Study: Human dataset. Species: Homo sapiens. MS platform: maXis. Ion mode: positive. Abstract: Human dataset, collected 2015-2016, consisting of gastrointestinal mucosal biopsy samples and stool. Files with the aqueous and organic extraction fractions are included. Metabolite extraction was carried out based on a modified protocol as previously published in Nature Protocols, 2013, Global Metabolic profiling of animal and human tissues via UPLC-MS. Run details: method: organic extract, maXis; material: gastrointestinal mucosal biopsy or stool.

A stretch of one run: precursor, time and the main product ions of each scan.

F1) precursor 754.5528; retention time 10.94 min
```
107.0828;7.03%
124.9965;6.13%
146.9765;6.83%
184.0692;100.00%
185.0740;5.50%
203.1721;7.83%
294.3040;5.60%
307.2891;9.16%
361.2639;34.77%
362.2656;15.72%
363.2779;30.76%
364.2828;14.53%
392.2805;17.80%
393.2850;5.56%
573.4785;7.20%
611.5262;5.10%
613.5342;7.50%
617.4966;5.63%
```

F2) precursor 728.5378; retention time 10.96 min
```
111.0775;9.86%
124.9934;9.26%
146.9775;17.31%
184.0688;100.00%
307.2886;10.63%
308.2964;7.62%
337.2643;48.22%
338.2647;11.45%
339.2781;29.10%
340.2855;11.01%
392.2824;12.44%
542.4751;55.76%
543.4781;29.42%
666.4650;31.52%
667.4666;12.05%
668.4710;9.09%
725.5382;20.21%
726.5366;9.75%
```

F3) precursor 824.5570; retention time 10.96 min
```
124.9943;4.16%
146.9790;9.29%
184.0683;100.00%
185.0718;14.55%
305.9738;7.21%
397.3542;6.82%
528.3172;3.41%
603.5186;3.49%
639.4792;7.46%
641.4924;17.19%
642.4988;5.27%
683.5681;4.57%
763.4629;4.44%
765.4807;13.11%
766.4897;4.57%
821.5220;3.47%
822.5367;5.77%
824.5593;11.61%
```

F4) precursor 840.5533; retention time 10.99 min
```
146.9796;7.06%
184.0687;100.00%
185.0718;13.65%
186.0739;4.62%
207.9949;7.06%
304.0823;4.30%
341.2982;6.30%
569.4028;6.51%
653.5332;4.24%
655.4753;5.37%
655.5458;35.89%
656.5527;12.68%
657.4843;5.66%
659.5855;4.33%
693.3954;8.59%
752.4659;13.73%
779.4600;6.19%
840.5460;4.39%
```

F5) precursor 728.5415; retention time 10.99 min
```
124.9959;5.01%
135.1140;3.01%
146.9782;6.19%
147.1099;3.37%
184.0691;100.00%
185.0723;8.89%
337.2656;25.44%
338.2699;4.48%
339.2807;20.25%
340.2843;4.19%
392.2802;6.62%
542.4761;9.87%
543.4761;8.40%
587.5258;4.74%
589.5365;7.80%
666.4651;10.35%
667.4709;9.32%
725.5366;7.39%
```

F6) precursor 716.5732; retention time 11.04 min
```
184.0752;74.71%
252.2719;17.74%
253.2738;5.91%
264.2716;100.00%
265.2741;20.75%
266.2838;3.64%
272.2624;3.31%
282.2822;13.87%
339.2938;7.02%
506.4982;8.80%
518.4968;30.37%
519.5010;6.24%
520.5154;4.07%
521.5178;4.48%
536.5094;16.75%
537.5130;8.75%
577.5294;4.36%
698.5625;4.93%
```

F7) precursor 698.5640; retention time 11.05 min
```
125.0007;7.23%
147.8393;6.25%
156.0742;6.07%
183.0552;6.87%
184.0748;100.00%
184.1137;6.61%
252.2688;7.59%
264.2729;21.96%
265.2824;10.53%
312.1558;5.80%
313.2684;7.77%
326.9725;6.87%
339.2933;17.41%
364.2652;7.95%
389.1862;5.89%
459.2268;5.80%
518.4942;13.31%
622.0286;7.14%
```

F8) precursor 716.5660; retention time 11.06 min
```
184.0728;32.93%
247.2433;2.35%
252.2690;23.57%
253.2713;4.89%
264.2691;100.00%
265.2711;21.09%
272.2577;4.44%
282.2786;12.84%
283.2828;4.21%
506.4931;7.50%
507.4934;2.90%
518.4923;23.63%
519.4955;10.14%
520.5051;4.66%
536.5038;15.86%
537.5045;5.56%
698.5535;5.60%
699.5599;3.28%
```

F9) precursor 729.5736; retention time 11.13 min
```
124.9979;4.89%
146.9787;10.77%
184.0696;100.00%
185.0736;7.05%
186.0669;2.69%
307.2930;3.15%
337.2663;10.49%
338.2681;4.85%
339.2834;10.94%
392.2864;2.99%
522.5085;3.12%
544.4957;8.61%
587.5227;2.57%
668.4852;9.63%
669.4039;2.41%
669.4874;4.28%
727.5593;4.98%
729.5744;2.41%
```

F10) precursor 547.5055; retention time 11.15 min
```
109.0970;2.71%
135.1158;2.74%
193.1736;2.55%
210.1804;100.00%
211.1835;19.78%
227.2063;34.55%
228.2081;3.83%
513.4571;3.67%
530.4759;3.31%
547.5024;5.47%
```

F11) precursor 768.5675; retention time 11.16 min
```
95.0846;8.12%
124.9970;9.51%
146.9771;25.10%
184.0693;100.00%
341.2913;6.57%
361.2693;6.79%
563.5221;24.02%
564.5352;8.51%
585.5038;10.89%
627.5208;13.78%
629.5357;16.33%
630.5391;7.73%
707.4789;6.79%
709.4977;31.47%
710.4990;14.78%
711.4999;8.91%
766.5501;6.52%
768.5711;35.18%
```

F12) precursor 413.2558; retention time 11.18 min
```
111.1182;15.37%
141.9885;13.42%
167.1381;13.21%
169.0055;13.64%
169.0262;13.42%
184.0689;16.46%
189.0121;47.61%
210.9412;15.15%
214.2480;15.80%
223.0268;13.42%
232.0818;16.24%
261.1526;13.85%
278.9957;20.35%
301.1348;42.85%
398.0708;13.64%
410.4619;17.75%
411.4612;22.95%
413.2566;100.00%
```

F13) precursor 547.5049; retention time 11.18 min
```
65.9188;4.63%
95.0824;4.24%
139.1581;4.24%
139.1839;4.57%
155.1783;4.44%
167.0396;4.37%
183.1697;4.31%
184.0713;14.48%
209.1956;11.41%
210.1800;100.00%
211.1830;13.24%
212.1874;4.57%
227.2062;35.55%
228.2089;7.63%
247.2350;4.24%
464.7943;4.57%
545.4399;4.50%
547.4970;6.00%
```

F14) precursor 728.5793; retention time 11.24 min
```
125.0029;2.68%
146.9843;5.03%
149.1348;2.26%
184.0784;100.00%
185.0786;4.44%
307.3065;2.28%
337.2791;10.80%
338.2874;3.42%
339.2979;14.22%
340.2998;3.87%
341.3121;2.35%
392.3022;2.35%
544.5219;6.34%
545.5235;3.18%
587.5505;2.33%
589.5727;3.94%
668.5125;6.86%
669.5137;6.55%
```

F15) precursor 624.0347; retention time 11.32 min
```
393.9703;3.13%
413.9787;2.68%
415.9722;2.19%
455.9880;2.37%
475.9964;3.59%
477.9909;7.29%
540.0072;12.27%
558.0166;4.60%
622.0314;100.00%
624.0352;3.12%
```

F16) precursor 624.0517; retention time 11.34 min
```
331.9635;2.80%
351.9701;2.03%
393.9811;3.88%
413.9896;2.15%
415.9856;2.68%
456.0011;3.52%
476.0064;2.90%
478.0027;5.36%
540.0211;12.92%
541.0208;2.01%
558.0318;5.11%
622.0474;100.00%
624.0516;2.82%
```

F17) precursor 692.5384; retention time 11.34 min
```
125.0055;13.93%
125.1176;5.45%
131.9957;7.61%
141.0928;5.88%
184.0788;100.00%
185.0837;16.61%
232.1519;5.80%
282.2873;60.74%
284.2903;5.45%
300.2983;5.62%
313.2814;23.54%
314.2863;21.55%
339.1049;6.84%
360.3697;6.23%
414.3817;7.01%
531.3902;5.80%
572.3456;6.57%
689.4293;6.14%
```

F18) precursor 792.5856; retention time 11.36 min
```
125.0026;3.50%
146.9838;5.37%
184.0780;100.00%
185.0822;11.05%
186.0818;3.66%
252.2758;3.32%
264.2770;8.40%
265.2595;11.32%
267.2743;6.22%
339.2951;7.64%
341.3118;7.04%
352.2934;7.01%
518.5078;3.73%
536.5121;3.63%
605.5650;76.03%
605.6467;3.95%
606.5671;37.43%
607.5704;10.78%
```

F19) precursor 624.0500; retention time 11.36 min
```
331.9628;2.43%
393.9815;2.92%
413.9872;2.55%
455.9953;3.54%
476.0030;3.95%
478.0019;5.39%
540.0197;14.98%
558.0300;3.91%
622.0455;100.00%
624.0470;3.82%
```

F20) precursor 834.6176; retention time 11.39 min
```
146.9845;40.87%
184.0775;100.00%
185.0789;4.90%
341.3071;3.07%
469.2764;4.65%
491.2646;3.20%
577.5391;4.52%
629.5662;11.92%
630.5695;5.52%
649.5323;4.20%
651.5465;41.41%
652.5482;14.07%
653.5546;7.35%
775.5394;17.75%
776.5464;11.07%
777.5453;3.07%
832.5905;3.52%
834.6172;38.87%
```

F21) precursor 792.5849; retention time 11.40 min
```
95.0858;4.05%
109.1056;4.62%
123.1178;4.35%
146.9853;4.63%
184.0778;100.00%
185.0805;11.67%
186.0806;4.59%
264.2753;7.37%
265.2593;7.06%
267.2766;7.68%
339.2959;3.88%
341.3131;5.56%
352.2933;6.60%
518.5063;3.41%
604.5500;3.34%
605.5646;86.96%
606.5676;40.01%
607.5695;13.78%
```

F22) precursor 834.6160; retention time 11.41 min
```
109.1043;4.11%
124.9990;2.38%
146.9845;41.50%
184.0769;100.00%
185.0807;5.88%
186.0800;5.05%
282.2855;2.64%
469.2740;3.83%
629.5602;13.42%
630.5712;5.56%
649.5277;3.62%
651.5439;32.91%
652.5479;20.72%
653.5587;5.22%
775.5414;17.44%
776.5440;15.95%
777.5458;3.68%
834.6161;28.81%
```

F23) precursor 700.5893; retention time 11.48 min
```
184.0787;22.44%
252.2746;12.27%
253.2779;2.53%
256.2705;2.25%
264.2757;100.00%
265.2784;22.46%
266.2844;3.03%
282.2858;18.05%
283.2895;2.75%
339.2981;3.17%
502.5121;6.09%
503.5110;2.96%
504.5296;3.05%
505.5294;2.43%
520.5198;16.77%
521.5226;5.12%
682.5792;6.81%
683.5825;2.34%
```

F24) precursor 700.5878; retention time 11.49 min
```
184.0781;28.69%
252.2741;11.00%
253.2754;3.55%
256.2687;3.48%
264.2748;100.00%
265.2775;24.44%
266.2881;2.29%
282.2855;15.99%
283.2874;2.78%
339.2941;3.76%
490.5060;4.42%
502.5081;7.97%
504.5277;3.27%
520.5191;13.02%
521.5248;7.17%
682.5746;5.89%
683.5808;2.99%
```

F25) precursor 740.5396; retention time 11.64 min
```
109.1039;5.08%
123.1161;5.70%
125.0018;4.86%
146.9852;4.68%
184.0764;100.00%
263.2454;6.68%
265.2583;4.46%
306.2871;5.62%
339.2973;7.22%
597.4988;7.04%
598.5015;5.48%
599.5132;46.66%
599.5752;4.86%
600.5157;12.88%
601.5259;12.74%
603.5457;11.32%
605.5710;5.35%
683.5095;6.68%
```

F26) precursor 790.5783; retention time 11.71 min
```
125.0034;2.44%
146.9851;4.67%
184.0784;100.00%
185.0819;13.26%
186.0831;2.81%
265.2618;4.01%
267.2760;3.58%
339.2964;4.57%
341.3129;4.55%
352.2943;4.89%
603.5474;3.94%
604.5537;2.81%
605.5661;54.05%
606.5708;20.50%
607.4827;7.34%
607.5707;5.80%
787.6238;3.53%
788.6316;2.46%
```

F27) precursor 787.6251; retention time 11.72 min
```
125.0033;2.14%
184.0785;100.00%
185.0815;10.16%
186.0832;3.89%
605.5658;10.76%
606.5682;3.60%
784.5967;2.00%
```

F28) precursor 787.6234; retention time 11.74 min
```
184.0784;100.00%
185.0814;12.36%
186.0819;3.81%
605.5651;10.30%
606.5682;2.46%
784.5982;3.33%
```

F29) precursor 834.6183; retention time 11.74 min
```
125.0024;2.72%
146.9851;5.67%
184.0779;100.00%
185.0806;7.61%
186.0815;2.10%
575.5177;16.30%
576.5220;4.44%
651.5476;7.53%
652.5485;3.35%
775.5425;7.44%
776.5391;2.25%
832.5995;4.18%
834.6173;10.52%
```

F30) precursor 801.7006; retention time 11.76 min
```
146.9848;14.98%
184.0776;100.00%
185.0805;5.18%
599.5176;4.81%
621.4981;10.18%
622.5034;3.29%
659.6106;5.02%
745.4938;8.28%
746.4937;2.39%
```
